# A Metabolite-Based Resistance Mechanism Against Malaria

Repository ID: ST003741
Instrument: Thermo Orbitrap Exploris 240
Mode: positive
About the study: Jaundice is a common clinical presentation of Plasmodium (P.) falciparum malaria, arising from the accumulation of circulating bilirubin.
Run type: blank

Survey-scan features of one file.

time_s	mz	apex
668	179.063	1.0e4
669	293.195	1.6e4
669	71.060	1.2e4
669	332.343	1.1e4
669	267.180	1.0e4
669	209.201	1.0e4
670	101.115	1.0e4
671	124.075	1.4e4
671	322.868	1.0e4
671	162.907	9.8e3
672	73.084	1.3e4
672	202.915	1.0e4
673	216.207	1.3e4
673	274.141	1.3e4
673	370.294	1.1e4
673	101.059	9.8e3
674	153.138	1.2e4
674	312.237	1.1e4
675	101.107	1.6e4
675	316.211	1.4e4
675	142.122	1.2e4
675	367.268	1.0e4
676	382.279	1.1e4
676	212.164	9.9e3
676	296.243	1.7e4
676	181.170	1.0e4
677	200.164	1.0e4
677	332.343	9.7e3
678	709.513	2.1e4
678	358.206	1.1e4
678	84.063	1.1e4
678	524.360	1.0e4
678	296.206	9.7e3
679	296.258	1.5e4
679	76.094	1.0e4
679	282.905	1.0e4
680	288.180	1.3e4
680	172.106	1.2e4
680	168.157	1.0e4
681	426.305	1.3e4
681	106.086	1.3e4
682	195.185	1.3e4
683	308.091	4.7e4
683	284.170	1.1e4
683	370.279	1.1e4
683	608.384	1.0e4
684	304.175	1.2e4
684	280.263	1.0e4
685	74.088	9.8e3
685	174.112	9.7e3
687	180.102	1.5e4
687	176.952	1.2e4
687	185.977	1.1e4
688	183.020	1.4e4
688	187.107	9.9e3
688	126.989	1.1e4
688	268.175	1.1e4
688	286.237	9.6e3
689	314.268	1.1e4
690	324.237	1.2e4
690	658.508	1.1e4
690	354.248	1.0e4
690	218.978	9.6e3
691	332.873	1.2e4
691	330.227	1.2e4
692	187.144	1.3e4
692	163.123	1.3e4
692	72.044	1.0e4
692	186.148	9.7e3
693	345.231	1.2e4
693	365.345	1.2e4
693	282.904	9.6e3
694	156.113	1.2e4
694	207.159	9.9e3
695	425.366	1.5e4
695	144.102	1.2e4
695	277.974	1.0e4
695	310.230	1.0e4
696	306.894	1.4e4
696	453.397	1.2e4
696	147.113	1.1e4
696	393.297	1.1e4
697	341.904	1.3e4
697	177.113	1.1e4
697	332.206	1.1e4
697	513.418	9.7e3
698	227.175	1.2e4
698	330.263	1.0e4
699	144.065	1.1e4
700	354.284	1.2e4
700	146.154	1.0e4
700	334.222	1.2e4
700	91.052	1.1e4
700	296.258	1.1e4
701	129.138	9.7e3
702	253.164	1.1e4
702	377.326	1.0e4
703	346.222	1.4e4
703	172.169	1.1e4
703	352.305	1.1e4
703	304.895	1.1e4
703	184.028	1.1e4
704	202.227	3.5e4
704	297.863	1.3e4
704	178.035	1.1e4
705	185.978	1.3e4
705	300.877	1.1e4
705	252.144	9.6e3
706	100.967	1.5e4
706	644.493	1.2e4
706	284.170	1.1e4
707	187.107	1.0e4
707	332.321	9.9e3
708	144.065	1.2e4
709	357.249	1.1e4
710	367.268	1.0e4
711	223.154	1.3e4
711	142.938	1.1e4
711	524.360	1.1e4
712	138.058	8.0e4
712	214.180	1.1e4
713	182.022	2.2e4
713	262.963	1.3e4
713	409.371	1.2e4
713	193.154	1.2e4
713	464.357	1.1e4
713	236.002	9.6e3
714	184.144	1.0e4
714	217.031	9.6e3
714	268.175	9.6e3
716	628.498	9.8e3
716	286.237	9.8e3
717	349.007	2.9e4
719	426.305	1.1e4
720	235.154	1.2e4
720	215.983	1.2e4
720	71.060	1.0e4
721	318.227	1.4e4
721	173.117	1.4e4
721	101.071	1.2e4
721	157.170	1.0e4
721	513.418	9.9e3
722	74.098	4.0e4
722	212.164	1.2e4
722	227.122	1.2e4
722	101.115	1.2e4
722	331.118	1.1e4
722	127.123	1.1e4
722	329.005	9.7e3
723	384.310	1.2e4
723	173.107	1.2e4
724	453.397	1.1e4
724	120.081	1.1e4
725	246.049	2.2e4
725	365.345	1.0e4
726	264.022	6.7e4
726	265.020	5.7e4
726	266.017	3.2e4
726	146.165	2.7e4
726	126.989	1.0e4
727	115.088	6.0e4
727	206.060	3.1e4
727	161.093	2.8e4
727	261.013	1.7e4
727	272.185	1.7e4
727	426.305	1.2e4
727	153.138	1.0e4
727	199.001	9.8e3
727	408.969	9.8e3
728	184.079	3.7e4
728	287.001	2.1e4
728	286.003	1.6e4
728	332.344	1.1e4
728	137.046	1.0e4
729	178.035	1.0e4
730	72.044	1.3e4
730	76.094	1.1e4
731	186.196	1.1e4
731	84.064	1.0e4
732	760.219	1.5e4
732	202.915	1.3e4
732	226.951	1.1e4
732	310.230	1.1e4
732	171.113	9.9e3
733	189.159	1.2e4
734	207.159	1.1e4
735	295.211	1.3e4
735	195.185	1.1e4
736	185.977	1.2e4
736	199.988	1.2e4
736	361.365	1.1e4
736	354.931	1.0e4
738	282.905	1.1e4
739	158.117	1.2e4
739	274.142	1.2e4
739	202.998	1.1e4
739	330.227	1.0e4
741	332.873	1.3e4
741	187.144	1.3e4
741	200.164	1.0e4
742	79.021	1.1e4
742	270.191	1.0e4
743	285.210	1.2e4
743	350.845	1.1e4
744	286.237	1.1e4
744	73.084	9.6e3
744	245.114	9.6e3
745	186.112	1.1e4
745	170.096	1.0e4
745	480.334	9.7e3
746	74.098	5.3e4
747	139.050	1.8e4
747	305.912	1.6e4
747	332.916	1.5e4
747	74.099	1.1e4
747	227.127	1.1e4
748	184.028	1.2e4
748	230.175	1.1e4
748	282.279	9.7e3
749	312.253	1.0e4
749	331.118	9.9e3
750	163.965	1.0e4
751	284.170	1.0e4
751	345.231	1.0e4
752	314.268	1.0e4
752	181.170	1.0e4
753	187.107	1.1e4
754	382.279	1.0e4
755	327.008	1.0e4
756	282.905	1.3e4
756	112.050	1.2e4
756	142.122	1.1e4
756	557.445	1.0e4
756	137.046	1.1e4
756	173.107	1.1e4
757	368.865	1.4e4
758	686.200	1.1e4
758	332.206	9.9e3
758	153.138	9.6e3
759	377.228	1.3e4
759	300.877	1.1e4
759	297.863	1.1e4
760	143.997	6.6e4
760	199.001	1.3e4
760	354.284	1.2e4
760	185.978	1.2e4
760	354.931	1.0e4
761	296.258	1.0e4
762	207.159	1.3e4
762	171.007	1.2e4
762	238.165	1.0e4
763	330.263	1.2e4
763	276.195	1.2e4
764	126.989	1.2e4
766	215.983	1.1e4
766	212.164	1.0e4
767	195.185	1.1e4
767	890.822	1.0e4
767	394.342	1.6e4
767	163.965	1.4e4
767	290.196	1.0e4
768	127.123	1.0e4
769	62.060	1.3e4
769	346.222	1.0e4
770	312.238	1.0e4
771	97.039	1.4e4
772	198.160	1.1e4
772	362.870	9.8e3
773	202.998	1.7e4
773	464.357	1.1e4
774	185.023	3.1e4
774	841.443	1.6e4
774	144.102	1.0e4
774	436.399	9.6e3
775	84.959	2.0e4
775	179.063	1.2e4
775	345.231	1.0e4
775	361.365	1.0e4
776	117.138	5.7e4
776	314.943	1.7e4
776	841.388	1.6e4
777	73.084	1.1e4
777	426.306	9.9e3
778	124.075	1.2e4
778	354.284	1.2e4
778	304.895	1.1e4
779	119.118	1.2e4
780	145.097	3.1e4
780	129.138	1.1e4
780	235.154	9.9e3
782	841.331	1.2e4
782	172.106	1.1e4
783	225.103	3.4e4
783	287.073	1.6e4
783	156.113	1.4e4
783	127.123	1.1e4
784	182.136	6.7e4
784	146.165	5.7e4
784	306.043	3.7e4
784	279.083	3.3e4
784	284.062	3.1e4
784	265.091	2.9e4
784	219.095	2.9e4
784	368.219	2.5e4
784	305.046	2.4e4
784	263.082	2.3e4
784	183.143	2.0e4
784	241.077	1.8e4
784	74.078	1.6e4
784	285.059	1.5e4
784	296.015	1.5e4
784	185.110	1.5e4
784	187.144	1.2e4
784	352.245	1.0e4
784	331.118	1.0e4
785	283.064	3.4e4
785	272.233	3.0e4
785	890.764	1.5e4
785	306.118	1.4e4
785	164.112	1.4e4
786	195.993	1.0e4
787	137.046	1.2e4
787	367.268	1.1e4
787	268.175	9.9e3
787	332.206	9.9e3
787	276.195	9.7e3
787	658.509	9.7e3
788	72.044	1.2e4
788	280.263	1.0e4
789	327.008	1.3e4
789	223.154	1.2e4
789	237.954	9.8e3
790	368.865	1.3e4
790	184.028	1.2e4
790	409.371	9.9e3
790	332.873	9.7e3
791	139.050	1.8e4
791	841.556	1.7e4
792	226.130	2.1e4
792	852.305	1.5e4
792	425.366	1.1e4
792	215.983	1.1e4
792	202.915	1.0e4
793	852.138	1.4e4
793	195.185	1.2e4
794	341.243	1.8e4
794	282.904	1.2e4
794	173.165	1.0e4
794	101.059	1.0e4
794	79.021	9.8e3
795	185.978	1.1e4
795	350.845	1.1e4
796	323.866	1.4e4
796	167.081	1.0e4
796	183.945	9.6e3
797	255.944	2.0e4
798	663.452	1.2e4
798	96.081	1.2e4
799	316.211	1.3e4
799	200.164	1.1e4
799	218.978	1.0e4
799	571.460	9.6e3
800	100.967	1.1e4
802	91.058	9.7e3
802	274.142	9.7e3
802	277.040	2.0e4
802	147.113	1.8e4
802	268.009	1.4e4
802	422.383	1.0e4
803	146.165	5.8e4
803	256.056	5.5e4
803	152.129	4.5e4
803	255.058	4.0e4
803	237.085	3.3e4
803	278.038	3.3e4
803	247.108	3.3e4
803	263.082	3.1e4
803	368.219	2.4e4
803	250.177	2.1e4
803	246.027	1.8e4
803	393.297	1.5e4
803	184.144	1.3e4
803	329.005	1.0e4
803	168.069	9.7e3
804	197.096	2.9e4
804	89.097	1.9e4
804	259.067	1.7e4
804	251.077	1.6e4
804	257.053	1.6e4
804	352.245	1.5e4
804	144.065	1.3e4
804	198.160	1.1e4
804	170.096	1.1e4
804	392.373	1.1e4
804	426.965	9.7e3
805	188.212	1.9e4
805	208.039	1.8e4
805	797.001	1.5e4
805	230.175	9.8e3
806	276.195	1.2e4
